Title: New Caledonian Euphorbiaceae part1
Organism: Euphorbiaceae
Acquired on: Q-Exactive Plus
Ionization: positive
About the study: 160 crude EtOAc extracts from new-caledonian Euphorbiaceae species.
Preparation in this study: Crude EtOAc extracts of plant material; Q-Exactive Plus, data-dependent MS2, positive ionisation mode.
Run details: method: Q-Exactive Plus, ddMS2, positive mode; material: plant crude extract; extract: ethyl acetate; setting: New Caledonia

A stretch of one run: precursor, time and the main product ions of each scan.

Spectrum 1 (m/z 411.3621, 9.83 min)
(55.0549,209); (57.0706,141); (69.0705,371); (71.0861,89); (81.0704,132); (83.0860,999); (95.0857,81); (97.0651,408); (97.1016,127); (109.0651,351); (109.1014,30); (121.1013,24); (135.1169,25); (411.3598,63)

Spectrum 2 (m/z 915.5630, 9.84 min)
(475.2102,143); (503.2456,133); (531.2397,776); (532.2440,187); (535.2338,178); (549.2500,905); (550.2534,162); (577.2448,999); (578.2491,165); (591.2602,500); (592.2647,172); (608.2627,373); (609.2703,754); (637.2642,299)

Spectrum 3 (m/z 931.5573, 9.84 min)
(501.2304,184); (503.2466,413); (519.2419,270); (531.2393,161); (537.2512,320); (547.2339,999); (548.2401,271); (565.2468,349); (575.2287,354); (579.2643,147); (593.2376,211); (607.2550,526); (625.2667,270); (635.2510,185)

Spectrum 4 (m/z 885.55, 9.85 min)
(475.2086,143); (501.2295,176); (503.2454,640); (519.2428,95); (521.2612,102); (534.2255,105); (535.2364,75); (547.2340,999); (548.2399,170); (549.2498,259); (575.2289,74); (579.2619,217); (607.2550,348); (608.2623,155)

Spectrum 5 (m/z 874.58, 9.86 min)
(459.2170,54); (460.2215,130); (461.2257,151); (462.2322,75); (520.2399,53); (533.2546,318); (534.2579,872); (535.2610,813); (536.2640,167); (592.2682,64); (593.2733,383); (594.2778,999); (595.2817,939); (596.2841,214)

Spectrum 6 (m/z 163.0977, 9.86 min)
(54.0346,958); (80.0374,112); (81.0452,643); (82.0532,21); (95.0608,105); (97.0763,61); (113.9640,22); (121.0639,85); (121.0761,62); (122.0715,999); (123.0788,52); (136.0870,602); (140.0816,52); (163.0977,923)

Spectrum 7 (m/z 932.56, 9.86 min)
(503.2470,458); (519.2429,332); (520.2460,235); (537.2510,418); (538.2556,252); (547.2338,999); (548.2369,608); (565.2456,386); (566.2495,249); (575.2299,309); (593.2390,228); (607.2548,483); (608.2574,310); (625.2656,301)

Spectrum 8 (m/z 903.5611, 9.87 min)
(459.2174,532); (491.1977,378); (503.2493,408); (519.2396,999); (520.2457,481); (531.2413,709); (533.2586,594); (537.2535,711); (547.2337,520); (565.2450,998); (591.2599,476); (592.2679,820); (597.2711,476); (625.2641,427)

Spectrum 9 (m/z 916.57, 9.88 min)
(476.2162,189); (531.2395,886); (532.2430,521); (533.2535,193); (549.2501,999); (550.2531,515); (577.2451,988); (578.2482,518); (591.2601,570); (592.2646,364); (608.2634,368); (609.2701,872); (610.2740,448); (637.2642,338)

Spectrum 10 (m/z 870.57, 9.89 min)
(459.2178,179); (460.2243,84); (461.2329,37); (492.2528,46); (505.2201,31); (519.2386,105); (520.2442,27); (531.2395,89); (532.2459,51); (533.2551,999); (577.2453,34); (591.2597,36); (592.2682,345); (593.2762,909)

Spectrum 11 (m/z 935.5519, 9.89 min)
(491.2038,465); (492.2087,218); (493.2248,226); (501.2317,237); (519.2419,556); (537.2315,190); (551.2299,344); (552.2377,162); (563.2291,177); (564.2341,216); (565.2450,999); (566.2487,202); (595.2546,266); (623.2515,404)

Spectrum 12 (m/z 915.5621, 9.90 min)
(475.2095,159); (503.2490,143); (531.2394,776); (532.2446,198); (535.2332,183); (549.2499,971); (550.2548,143); (577.2449,999); (578.2462,191); (591.2603,495); (592.2672,168); (608.2629,345); (609.2708,736); (637.2648,346)

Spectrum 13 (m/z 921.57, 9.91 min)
(475.2115,320); (476.2155,478); (520.2468,345); (535.2340,299); (536.2365,488); (547.2358,409); (548.2390,732); (549.2487,757); (550.2556,732); (580.2660,354); (607.2557,324); (608.2603,999); (609.2651,993); (610.2693,386)

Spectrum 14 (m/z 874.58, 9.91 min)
(460.2214,140); (461.2265,143); (462.2321,86); (520.2424,51); (521.2460,52); (533.2547,299); (534.2579,928); (535.2611,835); (536.2643,173); (592.2686,59); (593.2737,400); (594.2780,999); (595.2818,970); (596.2846,232)

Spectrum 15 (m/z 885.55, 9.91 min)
(475.2083,147); (501.2296,190); (503.2453,633); (519.2432,91); (521.2600,109); (534.2255,94); (535.2370,71); (547.2343,999); (548.2402,175); (549.2502,257); (575.2290,71); (579.2618,208); (607.2555,342); (608.2628,157)

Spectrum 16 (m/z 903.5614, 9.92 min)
(459.2177,491); (503.2480,436); (519.2407,999); (520.2458,428); (531.2415,557); (533.2574,571); (537.2525,590); (547.2347,526); (565.2443,934); (566.2490,378); (591.2626,354); (592.2679,657); (597.2718,446); (625.2661,358)

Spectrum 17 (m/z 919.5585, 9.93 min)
(475.2129,410); (519.2446,307); (535.2346,555); (536.2389,231); (547.2341,693); (548.2413,343); (549.2516,720); (575.2313,210); (579.2645,291); (581.2391,301); (607.2557,806); (608.2623,999); (623.2531,212); (641.2606,340)

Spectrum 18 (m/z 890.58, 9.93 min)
(503.2427,378); (504.2477,882); (505.2517,732); (532.2425,911); (533.2456,884); (549.2476,439); (550.2525,999); (551.2567,954); (560.2368,568); (561.2404,569); (592.2634,519); (593.2663,647); (610.2734,739); (611.2766,841)

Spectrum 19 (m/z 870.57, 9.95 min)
(459.2178,177); (460.2248,76); (461.2325,33); (492.2521,43); (505.2179,25); (519.2391,92); (531.2399,66); (532.2456,47); (533.2551,999); (560.2402,26); (577.2448,27); (591.2598,34); (592.2682,344); (593.2762,963)

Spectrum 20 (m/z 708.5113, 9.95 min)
(57.0707,47); (383.1409,109); (439.2032,497); (440.2068,82); (495.2661,999); (496.2694,189); (551.3287,138); (552.3322,23)

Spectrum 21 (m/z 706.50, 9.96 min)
(57.0706,55); (383.1407,126); (439.2034,478); (440.2063,56); (495.2661,999); (496.2688,109); (551.3290,111)

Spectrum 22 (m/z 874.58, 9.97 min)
(460.2214,129); (461.2253,144); (462.2327,78); (520.2405,50); (521.2421,57); (533.2543,295); (534.2573,881); (535.2605,858); (536.2633,161); (592.2665,56); (593.2728,428); (594.2772,999); (595.2810,950); (596.2842,218)

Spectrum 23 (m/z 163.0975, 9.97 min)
(54.0345,942); (80.0372,67); (81.0451,651); (95.0606,108); (97.0763,37); (107.0855,60); (121.0638,99); (121.0760,40); (122.0712,999); (123.0787,48); (136.0867,586); (140.0818,54); (146.0708,35); (163.0976,909)

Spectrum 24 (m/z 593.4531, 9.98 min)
(327.1570,28); (447.2152,39); (459.2184,33); (460.2226,203); (461.2314,145); (462.2391,43); (487.2445,34); (492.2513,34); (505.2204,80); (533.2544,999); (534.2571,311); (564.2393,34); (565.2809,36); (593.4529,970)

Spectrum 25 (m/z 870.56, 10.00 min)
(459.2180,173); (460.2249,69); (461.2335,31); (492.2524,42); (505.2202,26); (519.2392,95); (520.2448,26); (531.2399,65); (532.2449,44); (533.2552,999); (577.2449,29); (591.2597,32); (592.2684,336); (593.2763,942)

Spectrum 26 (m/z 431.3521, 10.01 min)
(57.0706,335); (69.0705,149); (71.0862,262); (81.0705,99); (83.0861,129); (85.1018,165); (151.0754,327); (165.0546,151); (165.0910,252); (167.0703,999); (179.0704,100); (189.0910,115); (193.0862,128); (207.1016,127)

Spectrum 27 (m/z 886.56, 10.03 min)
(475.2125,304); (485.2350,197); (503.2460,935); (515.2459,313); (521.2614,395); (531.2407,995); (547.2353,344); (548.2420,300); (549.2512,999); (550.2585,223); (559.2354,585); (577.2454,163); (591.2617,664); (609.2722,927)

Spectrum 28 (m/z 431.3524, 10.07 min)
(57.0706,337); (69.0705,145); (71.0861,282); (81.0704,107); (83.0862,87); (85.1016,134); (95.0858,106); (151.0752,313); (165.0546,148); (165.0910,320); (167.0702,999); (189.0909,113); (193.0861,117); (207.1018,119)

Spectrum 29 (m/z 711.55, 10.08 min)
(164.0828,150); (165.0908,999); (166.0942,139); (176.0829,108); (177.0907,117); (203.1061,280); (204.1130,114); (217.1214,142); (339.2314,176); (385.2366,746); (386.2408,253); (428.3650,209); (651.5344,441); (652.5366,194)

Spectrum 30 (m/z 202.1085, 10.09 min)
(68.0500,28); (79.0297,52); (93.0450,41); (95.0605,27); (119.0606,31); (120.0558,129); (121.0638,53); (134.0711,46); (145.1011,36); (159.1165,39); (161.0821,999); (162.0874,54); (179.0921,58); (202.1088,139)

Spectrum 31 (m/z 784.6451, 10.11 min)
(64.0817,93); (74.0972,46); (95.0857,30); (189.1638,52); (205.1582,28); (233.1532,44); (393.3148,27); (405.3145,66); (423.3259,999); (424.3293,257); (425.3306,32); (483.3464,147); (484.3495,43)

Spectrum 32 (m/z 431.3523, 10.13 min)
(57.0706,327); (63.9575,130); (69.0704,147); (71.0861,266); (81.0703,112); (83.0859,102); (85.1016,159); (95.0858,114); (151.0752,288); (165.0545,141); (165.0909,339); (167.0702,999); (193.0859,134); (207.1013,130)

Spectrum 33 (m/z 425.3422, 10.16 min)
(69.0705,575); (81.0704,422); (83.0860,344); (95.0859,760); (109.1014,521); (121.1013,332); (151.0756,362); (165.0910,999); (175.0754,501); (177.0909,401); (189.0910,512); (189.1639,510); (201.0910,483); (203.1067,587)

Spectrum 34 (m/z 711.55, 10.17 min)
(63.9851,163); (164.0833,200); (165.0911,999); (166.0945,139); (203.1067,284); (204.1133,142); (205.1219,126); (217.1227,146); (339.2321,168); (385.2375,856); (386.2411,272); (428.3652,252); (651.5359,515); (652.5389,193)

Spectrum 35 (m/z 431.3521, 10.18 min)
(57.0706,326); (69.0704,150); (71.0861,246); (81.0703,104); (83.0859,106); (85.1016,146); (95.0859,133); (151.0752,325); (165.0546,149); (165.0912,343); (167.0702,999); (189.0909,96); (193.0858,172); (207.1015,127)

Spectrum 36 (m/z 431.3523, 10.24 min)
(57.0706,364); (69.0705,139); (71.0861,256); (81.0703,155); (83.0861,128); (85.1016,176); (95.0860,119); (151.0754,327); (164.0831,135); (165.0546,111); (165.0909,490); (167.0701,999); (193.0855,146); (207.1016,153)

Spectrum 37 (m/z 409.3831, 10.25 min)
(69.0704,211); (81.0703,508); (83.0860,163); (95.0859,999); (107.0859,331); (109.1014,612); (121.1012,357); (123.1169,372); (135.1168,279); (137.1324,666); (147.1168,158); (149.1328,248); (163.1480,191); (231.2107,199)

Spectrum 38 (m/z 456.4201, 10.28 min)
(57.0705,51); (60.0450,185); (64.0859,48); (69.0704,51); (70.0657,57); (71.0861,48); (81.0703,291); (93.0702,77); (95.0858,90); (107.0856,52); (109.1013,51); (147.1166,50); (161.1324,48); (456.4198,999)

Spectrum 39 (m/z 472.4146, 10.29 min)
(58.0294,210); (60.0450,82); (71.0861,80); (81.0703,246); (85.1017,79); (95.0858,108); (109.1012,80); (133.1012,83); (147.1166,111); (159.1165,138); (395.3676,151); (454.4037,999); (455.4067,180); (472.4144,797)

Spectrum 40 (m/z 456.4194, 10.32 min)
(57.0706,32); (60.0451,128); (70.0657,55); (71.0861,34); (81.0704,199); (93.0704,50); (95.0858,45); (97.1015,29); (107.0859,40); (109.1014,31); (111.1173,27); (147.1168,33); (397.3817,29); (456.4203,999)

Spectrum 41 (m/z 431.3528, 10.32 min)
(57.0707,396); (69.0705,215); (71.0861,259); (81.0704,136); (83.0860,154); (85.1018,208); (95.0860,183); (97.1017,120); (151.0754,271); (165.0912,590); (166.0942,123); (167.0703,999); (207.1012,119); (311.2942,187)

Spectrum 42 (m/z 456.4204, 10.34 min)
(57.0706,60); (60.0451,201); (69.0705,53); (70.0657,92); (71.0861,51); (81.0704,328); (85.1016,61); (93.0703,80); (95.0859,87); (97.1016,50); (107.0859,60); (109.1015,53); (121.1014,49); (456.4200,999)

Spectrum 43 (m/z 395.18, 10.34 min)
(57.0704,37); (69.0703,36); (81.0701,37); (83.0859,23); (95.0858,38); (96.0810,34); (98.0967,999); (109.1013,29); (145.1012,38); (147.1167,37); (159.1167,38); (161.1320,30); (182.1539,169); (311.1170,512)

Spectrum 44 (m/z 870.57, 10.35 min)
(459.2173,179); (460.2238,71); (461.2329,32); (492.2528,45); (519.2387,93); (520.2438,27); (531.2389,68); (532.2451,45); (533.2548,999); (560.2418,28); (577.2451,33); (591.2597,35); (592.2678,359); (593.2757,614)

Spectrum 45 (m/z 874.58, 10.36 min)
(138.0675,89); (165.0909,152); (460.2205,175); (461.2274,168); (462.2324,79); (533.2550,339); (534.2579,999); (535.2609,933); (536.2645,200); (592.2664,66); (593.2727,380); (594.2775,827); (595.2814,641); (596.2850,149)

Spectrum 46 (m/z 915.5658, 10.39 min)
(459.2190,95); (475.2133,160); (476.2195,100); (531.2408,379); (535.2375,121); (548.2417,134); (549.2508,999); (550.2505,179); (577.2456,580); (591.2617,294); (608.2646,250); (609.2709,555); (610.2723,103); (637.2661,242)

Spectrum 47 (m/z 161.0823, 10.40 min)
(68.0501,175); (79.0296,257); (80.0374,85); (93.0452,263); (95.0607,83); (96.0449,56); (105.0702,108); (119.0606,57); (119.0858,86); (120.0558,756); (121.0637,500); (133.0635,58); (134.0712,205); (161.0823,999)

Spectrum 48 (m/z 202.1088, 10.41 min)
(79.0296,50); (93.0452,59); (119.0606,34); (120.0558,163); (121.0636,41); (134.0714,40); (145.1013,40); (159.1170,26); (161.0823,999); (162.0878,53); (175.0979,32); (179.0930,67); (202.1092,126)

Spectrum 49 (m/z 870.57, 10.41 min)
(459.2171,192); (460.2237,78); (461.2318,33); (492.2517,44); (505.2190,28); (519.2382,99); (520.2435,27); (531.2385,69); (532.2451,51); (533.2542,999); (577.2441,29); (591.2593,33); (592.2672,348); (593.2750,561)

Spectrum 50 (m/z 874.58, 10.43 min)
(459.2181,59); (460.2214,160); (461.2260,180); (462.2329,92); (520.2423,57); (521.2451,66); (533.2548,351); (534.2582,999); (535.2612,979); (536.2638,189); (593.2729,380); (594.2776,798); (595.2819,672); (596.2844,167)

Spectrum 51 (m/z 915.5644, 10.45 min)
(63.8998,129); (475.2124,143); (476.2198,114); (531.2411,352); (535.2374,120); (548.2412,122); (549.2508,999); (550.2534,161); (577.2458,618); (578.2474,119); (591.2606,303); (608.2644,223); (609.2714,645); (637.2656,236)

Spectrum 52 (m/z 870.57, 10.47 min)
(459.2189,178); (460.2253,74); (461.2335,33); (492.2536,41); (519.2400,99); (520.2459,29); (531.2410,70); (532.2474,48); (533.2562,999); (560.2426,25); (577.2457,31); (591.2615,35); (592.2695,348); (593.2773,562)

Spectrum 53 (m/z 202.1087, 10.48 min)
(68.0501,25); (79.0296,47); (93.0451,56); (95.0608,33); (119.0608,25); (120.0560,147); (121.0637,38); (134.0714,42); (145.1010,22); (161.0822,999); (162.0869,38); (175.0976,25); (179.0929,44); (202.1082,133)

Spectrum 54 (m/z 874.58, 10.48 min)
(459.2191,64); (460.2218,169); (461.2256,171); (462.2329,93); (520.2418,54); (533.2551,340); (534.2585,999); (535.2616,953); (536.2645,205); (592.2686,67); (593.2735,362); (594.2779,824); (595.2820,668); (596.2851,145)

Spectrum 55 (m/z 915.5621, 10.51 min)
(69.0704,92); (475.2128,166); (531.2391,348); (535.2339,125); (548.2421,102); (549.2491,999); (550.2540,154); (577.2442,691); (578.2457,104); (591.2606,215); (592.2609,96); (608.2614,198); (609.2702,608); (637.2639,245)

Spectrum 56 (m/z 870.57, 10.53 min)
(459.2178,186); (460.2247,76); (461.2323,36); (492.2525,40); (505.2188,26); (519.2390,100); (520.2436,28); (531.2396,80); (532.2452,51); (533.2551,999); (577.2443,30); (591.2606,41); (592.2681,352); (593.2760,570)

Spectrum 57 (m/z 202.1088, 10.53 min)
(79.0297,59); (93.0450,62); (119.0606,38); (120.0557,176); (121.0633,40); (134.0712,42); (145.1010,41); (159.1169,53); (161.0821,999); (162.0876,39); (175.0978,34); (179.0932,66); (202.1086,132)

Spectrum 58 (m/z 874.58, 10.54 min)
(138.0675,69); (165.0911,155); (459.2177,59); (460.2220,136); (461.2268,152); (462.2349,77); (533.2551,338); (534.2584,999); (535.2617,945); (536.2636,185); (593.2729,343); (594.2778,818); (595.2818,657); (596.2836,162)

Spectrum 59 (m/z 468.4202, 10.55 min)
(60.0452,113); (67.0548,88); (69.0706,521); (81.0705,999); (84.0813,467); (93.0704,201); (95.0859,508); (107.0858,191); (109.1014,366); (121.1017,255); (135.1169,203); (147.1170,85); (152.1438,138); (468.4225,346)

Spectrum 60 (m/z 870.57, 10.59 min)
(63.9817,68); (459.2184,216); (460.2252,87); (461.2343,38); (492.2532,46); (519.2397,114); (520.2438,36); (531.2407,103); (532.2449,60); (533.2551,999); (577.2460,35); (591.2599,49); (592.2681,367); (593.2761,599)

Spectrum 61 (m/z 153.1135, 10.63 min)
(59.0611,103); (68.0501,87); (70.0657,154); (85.0764,109); (95.0606,232); (97.0762,80); (109.0760,94); (110.0715,174); (111.0799,126); (111.0918,233); (112.0872,723); (135.0916,74); (136.0868,474); (153.1132,999)

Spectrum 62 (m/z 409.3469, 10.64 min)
(81.0704,325); (95.0859,710); (107.0859,466); (109.1014,424); (121.1014,521); (133.1013,344); (135.1168,311); (149.1324,695); (163.1482,462); (175.1482,387); (177.1637,974); (189.1637,314); (203.1794,999); (205.1587,764)

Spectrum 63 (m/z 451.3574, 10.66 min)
(95.0857,250); (109.1013,206); (119.0856,267); (121.1009,202); (133.1013,290); (147.1169,220); (159.1165,236); (175.1477,221); (189.1637,999); (201.1638,370); (203.1796,399); (215.1795,282); (316.7963,225); (391.3356,280)

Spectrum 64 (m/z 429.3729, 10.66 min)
(57.0705,211); (69.0703,57); (71.0860,183); (81.0703,67); (85.1016,58); (95.0857,84); (149.0957,106); (163.1117,107); (164.0836,140); (165.0909,999); (177.0910,111); (191.1068,99); (205.1216,118); (311.2936,107)

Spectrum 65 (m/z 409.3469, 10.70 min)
(63.9467,490); (81.0703,444); (95.0858,901); (107.0856,639); (109.1013,547); (121.1013,487); (147.1166,389); (149.1322,734); (163.1477,430); (175.1479,421); (177.1635,804); (189.1639,350); (203.1790,999); (205.1583,659)

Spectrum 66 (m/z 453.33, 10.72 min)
(187.0363,474); (208.8829,200); (226.8937,245); (285.8151,237); (287.8297,116); (291.8049,210); (308.8073,614); (318.7917,999); (325.8097,269); (326.8186,141); (336.8019,700); (363.7893,115); (381.8000,116); (453.3342,149)

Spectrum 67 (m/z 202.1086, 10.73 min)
(79.0296,45); (93.0452,55); (114.9563,30); (119.0604,35); (120.0556,164); (121.0635,39); (134.0709,38); (145.1007,35); (159.1172,33); (161.0820,999); (162.0864,48); (175.0970,25); (179.0926,77); (202.1084,126)

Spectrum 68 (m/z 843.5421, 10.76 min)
(81.0703,34); (477.2630,54); (491.2044,69); (492.2140,51); (503.2438,999); (504.2468,176); (521.2549,292); (522.2559,53); (537.2519,61); (565.2445,363); (566.2461,49)

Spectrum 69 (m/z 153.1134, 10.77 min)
(59.0610,80); (63.9313,83); (63.9351,142); (68.0501,112); (70.0657,165); (71.0609,106); (85.0764,125); (95.0607,287); (110.0714,133); (111.0805,100); (111.0919,290); (112.0872,766); (136.0868,539); (153.1132,999)

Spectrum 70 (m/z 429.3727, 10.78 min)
(57.0705,181); (71.0861,115); (81.0703,62); (85.1016,65); (95.0859,76); (109.1014,64); (149.0959,95); (163.1112,146); (164.0829,94); (165.0909,999); (177.0906,139); (191.1063,118); (205.1213,126); (311.2944,116)

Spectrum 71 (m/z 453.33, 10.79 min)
(187.0366,278); (208.8833,279); (226.8939,267); (285.8155,251); (287.8311,97); (291.8047,156); (308.8081,577); (318.7918,999); (325.8105,246); (326.8188,146); (336.8028,835); (359.8189,94); (363.7894,160); (381.8002,144)

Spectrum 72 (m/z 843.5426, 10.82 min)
(69.0704,25); (475.2472,25); (477.2651,46); (491.2054,71); (492.2124,55); (493.2659,30); (501.2261,27); (503.2435,999); (504.2469,168); (521.2544,291); (522.2570,47); (537.2497,53); (565.2440,337); (566.2464,63)

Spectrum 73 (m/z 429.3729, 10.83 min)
(57.0707,212); (71.0861,177); (81.0702,95); (85.1014,95); (95.0858,102); (149.0964,156); (163.1113,127); (164.0831,143); (165.0909,999); (175.1117,115); (177.0906,184); (191.1068,186); (205.1220,128); (311.2944,139)

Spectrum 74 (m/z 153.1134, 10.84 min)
(59.0611,96); (68.0502,95); (70.0658,164); (71.0608,80); (85.0766,88); (95.0607,252); (97.0764,75); (109.0765,112); (110.0716,159); (111.0803,121); (111.0919,239); (112.0873,749); (136.0869,582); (153.1132,999)

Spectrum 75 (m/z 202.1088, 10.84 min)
(79.0295,44); (93.0453,59); (119.0607,35); (120.0557,155); (121.0638,47); (133.1011,26); (134.0715,35); (145.1013,33); (159.1165,33); (161.0821,999); (162.0868,47); (179.0926,43); (202.1089,117)

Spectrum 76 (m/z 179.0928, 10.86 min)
(56.0138,290); (68.0500,61); (95.0608,311); (97.0400,211); (97.0764,61); (110.0715,99); (136.0871,159); (137.0822,999); (138.1026,86); (155.9746,60); (161.0821,58); (161.1322,30); (162.1024,94); (179.0927,168)

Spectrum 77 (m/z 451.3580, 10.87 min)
(81.0705,456); (95.0859,652); (109.1012,521); (119.0860,678); (133.1013,588); (147.1170,562); (175.1483,710); (189.1644,999); (201.1639,895); (203.1789,558); (306.8116,610); (316.7975,698); (334.8079,683); (391.3375,876)

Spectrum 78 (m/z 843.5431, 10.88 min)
(69.0703,22); (477.2666,51); (491.2067,85); (492.2123,54); (493.2648,29); (501.2287,26); (503.2436,999); (504.2475,173); (521.2545,283); (522.2553,49); (537.2500,66); (565.2441,330); (566.2466,63)

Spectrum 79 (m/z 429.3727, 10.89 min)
(57.0706,150); (71.0860,146); (81.0705,57); (85.1017,72); (95.0857,66); (149.0960,93); (163.1115,137); (164.0833,139); (165.0910,999); (166.0944,65); (177.0908,98); (191.1065,119); (205.1221,149); (311.2938,111)

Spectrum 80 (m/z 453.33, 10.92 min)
(64.0345,175); (64.0382,153); (187.0367,450); (208.8830,240); (226.8930,265); (285.8151,262); (291.8051,121); (308.8078,542); (318.7920,999); (325.8114,278); (326.8177,167); (336.8026,912); (363.7895,145); (381.7998,137)

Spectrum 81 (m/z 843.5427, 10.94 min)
(69.0704,23); (477.2640,49); (491.2077,91); (492.2135,41); (493.2649,34); (501.2298,24); (503.2444,999); (504.2487,144); (521.2551,284); (522.2585,45); (537.2496,60); (565.2447,346); (566.2481,71)

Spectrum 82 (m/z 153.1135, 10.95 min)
(59.0609,102); (68.0499,105); (70.0658,117); (71.0608,95); (85.0763,100); (95.0608,269); (97.0761,83); (109.0762,126); (110.0715,165); (111.0797,82); (111.0918,298); (112.0872,751); (136.0869,574); (153.1132,999)

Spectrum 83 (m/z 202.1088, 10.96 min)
(68.0501,41); (79.0296,49); (93.0450,58); (119.0607,21); (120.0558,172); (121.0638,51); (134.0714,40); (145.1015,46); (161.0822,999); (162.0892,30); (179.0927,70); (202.1086,150)

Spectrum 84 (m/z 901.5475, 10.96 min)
(499.2125,231); (501.2262,53); (517.2231,223); (518.2287,64); (527.2112,58); (529.2233,258); (535.2314,62); (545.2186,999); (546.2219,173); (555.2037,75); (562.2188,54); (573.2134,265); (574.2169,49); (605.2382,130)

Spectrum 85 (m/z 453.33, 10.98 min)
(187.0367,433); (208.8826,192); (226.8936,261); (280.8679,98); (285.8158,264); (291.8049,180); (308.8080,765); (314.8198,89); (318.7920,999); (325.8114,286); (326.8183,110); (336.8027,746); (363.7891,150); (381.7999,104)

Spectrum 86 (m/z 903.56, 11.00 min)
(69.0706,111); (499.2135,175); (500.2179,275); (517.2228,176); (518.2285,254); (519.2358,146); (529.2228,189); (530.2272,288); (531.2353,114); (545.2192,570); (546.2220,999); (547.2223,304); (573.2144,170); (574.2167,263)
